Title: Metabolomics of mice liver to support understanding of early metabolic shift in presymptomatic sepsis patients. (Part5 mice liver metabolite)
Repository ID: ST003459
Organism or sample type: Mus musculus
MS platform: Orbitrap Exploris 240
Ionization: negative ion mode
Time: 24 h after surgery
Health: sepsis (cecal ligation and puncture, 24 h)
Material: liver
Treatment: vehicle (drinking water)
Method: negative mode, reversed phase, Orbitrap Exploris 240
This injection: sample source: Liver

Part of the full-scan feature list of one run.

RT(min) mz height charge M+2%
5.80 343.976 3.3e5 - -
5.81 235.109 5.7e5 1 -
5.81 102.949 3.3e5 - -
5.83 160.842 5.9e5 1 -
5.84 187.109 6.4e5 1 -
5.85 221.093 6.1e5 - -
5.86 201.124 2.4e6 1 -
5.86 68.996 1.0e6 - -
5.86 145.931 1.0e6 - -
5.86 346.047 4.6e5 - -
5.86 336.018 3.8e5 - -
5.86 325.989 3.1e5 - -
5.89 231.135 1.6e6 1 -
5.95 229.156 1.2e6 1 -
5.95 126.881 3.5e5 - -
5.99 259.130 2.0e6 1 -
6.02 245.114 9.3e5 1 -
6.02 227.104 8.2e5 1 -
6.04 170.871 3.2e5 - -
6.07 68.996 1.1e6 - -
6.07 251.104 9.8e5 1 -
6.07 233.097 5.3e5 - -
6.07 293.151 4.3e5 1 -
6.09 278.115 6.8e5 1 -
6.13 686.908 5.9e5 2 -
6.14 68.996 1.4e6 - -
6.14 261.128 5.7e5 - -
6.14 394.198 3.1e5 1 -
6.17 229.156 1.7e6 1 -
6.17 293.151 5.2e5 1 -
6.19 190.054 6.0e5 1 -
6.20 235.109 1.4e6 1 -
6.20 265.119 1.2e6 1 -
6.20 380.031 2.9e5 1 -
6.26 261.128 4.2e5 - -
6.27 293.114 7.3e5 1 -
6.28 68.996 1.2e6 - -
6.32 229.156 7.5e6 1 1
6.32 374.078 1.8e6 1 -
6.32 68.996 1.5e6 - -
6.32 364.049 1.1e6 1 29
6.32 354.020 4.3e5 - -
6.32 459.319 4.1e5 - -
6.32 558.236 4.0e5 - -
6.32 548.207 3.8e5 - -
6.37 145.931 9.2e5 - -
6.38 263.140 3.8e5 - -
6.39 136.910 3.6e5 - -
6.42 391.116 3.5e5 1 -
6.42 304.130 3.3e5 1 -
6.44 178.051 1.6e6 1 -
6.46 293.151 8.3e5 1 -
6.47 232.119 5.6e5 - -
6.47 330.204 4.1e5 1 -
6.49 243.171 8.3e5 1 -
6.51 261.128 1.5e6 1 4
6.51 760.401 4.3e5 2 -
6.51 406.050 3.5e5 1 -
6.52 68.996 1.7e6 - -
6.52 408.063 6.4e5 1 -
6.52 398.034 4.6e5 1 27
6.53 263.140 3.9e6 1 -
6.58 302.151 3.6e5 1 -
6.59 327.135 3.9e5 1 -
6.60 243.171 4.7e6 1 1
6.60 388.094 1.0e6 1 -
6.60 378.065 6.8e5 1 27
6.60 487.350 4.5e5 - -
6.68 100.934 4.3e5 - -
6.69 243.171 6.4e6 1 -
6.69 388.094 1.4e6 1 -
6.69 378.065 8.1e5 1 29
6.69 487.350 7.5e5 - -
6.69 357.164 3.0e5 - -
6.70 146.939 1.0e6 - -
6.71 330.204 1.0e6 1 -
6.71 444.197 4.7e5 1 -
6.71 358.180 4.6e5 1 6
6.71 295.112 3.5e5 1 -
6.72 273.146 3.3e5 - -
6.74 259.130 3.1e5 - -
6.77 243.135 7.6e5 - -
6.78 277.156 2.6e6 1 -
6.78 422.078 5.9e5 1 -
6.78 412.049 3.2e5 1 -
6.79 145.931 9.1e5 - -
6.81 328.224 4.8e5 1 -
6.82 316.167 3.5e5 1 -
6.82 845.453 3.0e5 2 -
6.83 68.996 1.5e6 1 -
6.85 186.114 7.2e5 1 -
6.85 422.078 6.1e5 1 -
6.85 100.934 4.4e5 - -
6.85 412.049 3.5e5 - -
6.86 277.156 2.9e6 1 1
6.90 357.214 1.3e6 1 -
6.92 311.140 8.0e5 1 -
6.93 316.167 6.3e5 1 -
6.94 68.996 1.5e6 - -
6.94 340.224 4.1e5 1 -
6.94 358.198 3.8e5 1 45
6.94 528.287 2.9e5 1 -
6.96 538.198 6.6e5 1 -
6.97 202.108 4.6e5 - -
7.00 171.066 5.0e5 1 -
7.00 172.098 2.9e5 - -
7.01 342.240 7.2e5 1 -
7.02 100.934 6.3e5 - -
7.02 173.082 5.7e5 1 -
7.04 102.949 3.5e5 - -
7.08 488.205 5.6e5 1 -
7.09 374.212 1.0e6 1 3
7.10 609.235 3.1e5 1 -
7.11 471.265 5.0e5 1 -
7.12 656.295 1.5e6 1 8
7.12 578.279 9.9e5 1 34
7.12 605.298 8.2e5 1 -
7.12 542.302 6.0e5 1 -
7.12 601.285 5.3e5 1 -
7.12 588.308 5.2e5 1 -
7.12 102.949 3.5e5 - -
7.13 146.939 1.1e6 - -
7.18 356.255 2.2e6 1 -
7.18 470.249 1.1e6 1 -
7.19 239.093 4.4e5 1 -
7.23 298.943 3.6e6 1 4
7.24 138.020 9.1e5 1 -
7.24 211.098 3.0e5 1 -
7.25 68.996 1.6e6 - -
7.28 100.934 8.5e5 - -
7.28 309.963 3.0e5 1 -
7.29 187.098 3.8e6 1 -
7.29 68.996 1.5e6 - -
7.29 223.028 3.4e5 - -
7.32 503.251 3.1e5 1 -
7.33 171.103 9.5e5 1 -
7.39 344.219 1.3e6 1 2
7.39 412.207 1.0e6 1 3
7.39 298.214 8.4e5 1 -
7.39 361.209 7.4e5 1 -
7.39 253.192 5.3e5 1 -
7.39 334.190 5.3e5 1 31
7.39 236.096 3.3e5 - -
7.41 287.198 3.9e5 1 -
7.41 223.028 3.8e5 - -
7.43 100.934 6.7e5 - -
7.43 309.101 4.5e5 1 -
7.43 531.286 3.9e5 1 -
7.43 599.274 2.9e5 1 -
7.50 201.113 4.3e5 1 -
7.52 100.934 1.1e6 - -
7.54 146.939 9.7e5 - -
7.55 228.161 3.3e5 - -
7.58 145.931 6.5e5 - -
7.59 68.996 1.5e6 - -
7.62 309.101 3.7e5 1 -
7.68 299.198 4.6e5 1 -
7.69 145.931 1.1e6 - -
7.69 215.129 4.6e5 1 -
7.71 68.996 1.6e6 - -
7.72 242.176 2.6e6 1 -
7.73 413.975 5.6e5 1 13
7.73 297.047 5.4e5 - -
7.75 68.996 1.8e6 1 -
7.83 383.982 2.9e6 1 10
7.83 373.953 1.1e6 1 35
7.85 100.934 1.4e6 - -
7.95 472.834 5.2e5 - -
7.95 326.903 4.2e5 1 -
7.97 293.176 7.6e5 1 -
7.97 394.890 4.5e5 - -
8.00 207.139 7.8e5 1 -
8.02 239.129 3.1e5 - -
8.06 68.996 1.5e6 - -
8.11 390.044 2.9e5 1 -
8.19 100.934 1.6e6 - -
8.19 144.923 5.2e5 - -
8.23 326.830 3.5e5 - -
8.28 458.001 1.8e6 1 16
8.28 447.972 6.3e5 1 40
8.28 102.949 3.9e5 - -
8.36 100.934 1.5e6 - -
8.36 213.915 3.6e5 - -
8.37 68.996 1.4e6 - -
8.41 343.260 3.4e5 1 -
8.43 100.934 1.2e6 - -
8.48 239.067 4.0e5 - -
8.51 265.148 4.3e6 1 5
8.52 135.902 2.1e6 1 31
8.52 221.947 1.5e6 1 -
8.52 100.934 1.5e6 - -
8.52 125.873 1.3e6 - -
8.52 215.868 1.2e6 1 65
8.52 211.918 1.1e6 - -
8.52 127.870 8.0e5 - -
8.52 129.936 7.6e5 1 -
8.52 167.928 6.2e5 - -
8.52 234.924 4.6e5 - -
8.52 238.875 3.2e5 - -
8.53 235.926 2.1e6 - -
8.53 225.897 2.0e6 1 33
8.53 177.957 7.1e5 - -
8.55 192.993 3.7e5 - -
8.56 297.153 2.2e6 1 5
8.59 224.895 4.5e5 - -
8.59 201.889 3.7e5 - -
8.60 207.837 3.0e5 - -
8.70 100.934 1.3e6 - -
8.70 129.936 6.5e5 - -
8.70 148.879 3.6e5 - -
8.71 145.931 2.2e6 - -
8.73 206.973 1.0e6 - -
8.77 68.996 2.0e6 - -
8.79 546.199 7.9e5 1 -
8.79 299.919 5.5e5 - -
8.81 202.079 1.2e6 1 -
8.81 547.281 8.1e5 1 -
8.81 102.949 4.4e5 - -
8.81 693.211 3.3e5 1 25
8.82 411.305 2.9e7 1 4
8.82 457.311 2.5e7 1 5
8.82 823.618 4.2e6 1 16
8.82 525.299 3.2e6 1 5
8.82 68.996 2.7e6 - -
8.82 479.293 2.4e6 1 6
8.82 311.169 1.8e6 1 -
8.82 474.301 1.7e6 1 -
8.82 447.282 1.7e6 1 32
8.82 556.228 1.7e6 - -
8.82 845.600 1.2e6 1 20
8.82 557.234 1.1e6 1 25
8.82 511.230 1.0e6 1 9
8.82 723.482 9.8e5 1 -
8.82 876.530 6.8e5 1 27
8.82 470.288 6.5e5 1 -
8.82 625.224 5.2e5 1 31
8.82 657.161 4.5e5 1 30
8.82 552.234 4.3e5 1 38
8.82 540.234 4.2e5 1 -
8.82 912.507 3.8e5 1 63
8.82 536.171 3.7e5 - -
8.82 923.543 3.5e5 1 -
8.82 579.218 3.5e5 1 -
8.82 421.226 3.4e5 - -
8.82 132.868 3.4e5 - -
8.82 541.263 3.0e5 1 37
8.82 538.166 3.0e5 - -
8.85 309.174 4.4e6 1 2
8.86 100.934 1.7e6 - -
8.94 532.020 1.5e6 1 22
8.94 129.936 7.8e5 - -
8.94 521.991 5.7e5 1 50
8.96 311.169 4.3e6 1 4
9.06 353.200 2.2e6 1 3
9.08 446.161 7.1e5 1 -
9.08 393.249 4.8e5 1 -
9.09 68.996 1.6e6 - -
9.09 436.132 7.4e5 1 32
9.09 472.109 4.7e5 1 58
9.11 100.934 1.8e6 - -
9.18 421.227 4.0e6 1 3
9.18 100.934 1.2e6 - -
9.19 397.227 1.2e6 1 -
9.27 68.996 1.8e6 - -
9.27 100.934 7.6e5 - -
9.27 398.072 4.6e5 1 59
9.27 408.101 3.1e5 1 34
9.28 441.253 7.3e5 1 -
9.35 485.279 5.1e5 1 -
9.42 293.179 1.6e6 1 4
9.42 529.305 3.2e5 1 -
9.44 325.184 4.6e6 1 4
9.44 393.172 2.9e5 1 -
9.45 68.996 1.5e6 - -
9.46 145.931 2.5e6 - -
9.54 68.996 1.3e6 - -
9.60 68.996 1.4e6 - -
9.70 68.996 1.3e6 - -
9.77 100.934 1.9e6 - -
9.82 68.996 1.2e6 - -
9.95 100.934 1.4e6 - -
9.95 337.206 5.6e5 1 -
9.97 612.331 4.1e5 1 -
9.99 606.039 4.9e5 1 31
10.00 68.996 1.3e6 - -
10.02 339.200 1.9e6 1 4
10.04 564.331 7.3e5 1 6
10.06 68.996 1.5e6 - -
10.18 68.996 1.3e6 - -
10.24 381.232 4.1e5 1 -
10.25 145.931 3.2e6 - -
10.26 100.934 1.9e6 - -
10.26 125.873 1.6e6 - -
10.26 529.802 4.0e5 - -
10.29 68.996 1.3e6 - -
10.35 100.934 1.6e6 - -
10.47 68.996 1.3e6 - -
10.58 68.996 1.3e6 - -
10.59 100.934 1.5e6 - -
10.67 145.931 2.4e6 - -
10.67 68.996 1.3e6 - -
10.70 68.996 1.2e6 - -
10.76 100.934 1.3e6 - -
10.78 68.996 1.2e6 - -
10.81 145.931 2.5e6 - -
10.82 68.996 1.3e6 - -
10.87 68.996 1.2e6 - -
10.87 100.934 8.2e5 - -
10.93 100.934 1.4e6 - -
11.02 68.996 1.2e6 - -
11.03 100.934 8.7e5 - -
11.07 68.996 1.2e6 - -
11.11 100.934 1.6e6 - -
11.23 145.931 3.3e6 - -
11.30 145.931 2.5e6 - -
11.30 68.996 1.3e6 - -
11.33 145.931 2.6e6 - -
11.36 68.996 1.3e6 - -
11.44 100.934 1.9e6 - -
11.46 145.931 2.7e6 - -
11.49 68.996 1.2e6 - -
11.60 145.931 2.9e6 - -
11.63 100.934 9.2e5 - -
11.65 68.996 1.3e6 - -
11.78 100.934 3.9e6 - -
11.78 129.936 1.5e6 - -
11.78 529.803 1.3e6 - -
11.78 144.923 1.1e6 - -
11.78 352.853 5.1e5 - -
11.78 515.823 4.7e5 - -
11.78 101.934 4.3e5 - -
11.78 85.947 3.9e5 - -
11.78 200.859 3.3e5 - -
11.78 115.921 3.1e5 - -
11.93 100.934 1.5e6 - -
11.94 145.931 4.2e6 - -
11.98 100.934 9.2e5 - -
12.04 68.996 1.3e6 - -
12.09 68.996 1.2e6 - -
12.16 68.996 1.3e6 - -
12.25 100.934 1.6e6 - -
12.25 68.996 1.2e6 - -
12.32 68.996 1.2e6 - -
12.43 100.934 1.7e6 - -
12.51 100.934 2.3e6 - -
12.51 529.802 9.8e5 - -
12.51 200.859 3.8e5 - -
12.51 515.823 3.6e5 - -
12.56 68.996 1.2e6 - -
12.60 100.934 1.5e6 - -
12.64 100.934 3.2e6 - -
12.64 529.802 1.2e6 - -
12.64 200.859 5.7e5 - -
12.64 515.823 4.1e5 - -
12.66 127.870 1.1e6 - -
12.72 68.996 1.2e6 - -
12.74 100.934 4.6e6 - -
12.74 529.803 1.6e6 - -
12.74 352.853 8.2e5 - -
12.74 200.859 5.9e5 - -
12.74 515.823 5.0e5 - -
12.74 101.934 4.3e5 - -
12.74 115.921 3.5e5 - -
12.89 68.996 1.2e6 - -
12.94 100.934 1.5e6 - -
13.01 68.996 1.3e6 - -
13.01 454.135 3.7e5 1 58
13.02 464.164 3.0e5 1 27
13.04 68.996 1.3e6 - -
13.11 100.934 1.8e6 - -
13.25 100.934 2.1e6 - -
13.25 529.802 7.0e5 - -
13.26 145.931 3.5e6 - -
13.30 100.934 1.6e6 - -
13.52 100.934 9.7e5 - -
13.61 100.934 1.8e6 - -
13.77 100.934 1.7e6 - -
13.94 100.934 1.5e6 - -
13.99 529.803 4.2e5 - -
14.09 100.934 1.5e6 - -
14.19 100.934 1.1e6 - -
14.20 529.802 4.5e5 - -
14.22 145.931 3.0e6 - -
14.28 100.934 1.9e6 - -
14.33 68.996 1.4e6 - -
14.44 100.934 3.0e6 - -
14.44 412.192 9.3e5 1 -
14.46 474.193 3.7e5 1 -
14.47 145.931 2.9e6 - -
14.48 68.996 1.5e6 - -
14.49 100.934 1.3e6 - -
14.72 68.996 1.2e6 - -
14.76 100.934 2.2e6 - -
14.79 529.802 7.0e5 - -
14.81 68.996 1.2e6 - -
14.82 100.934 1.2e6 - -
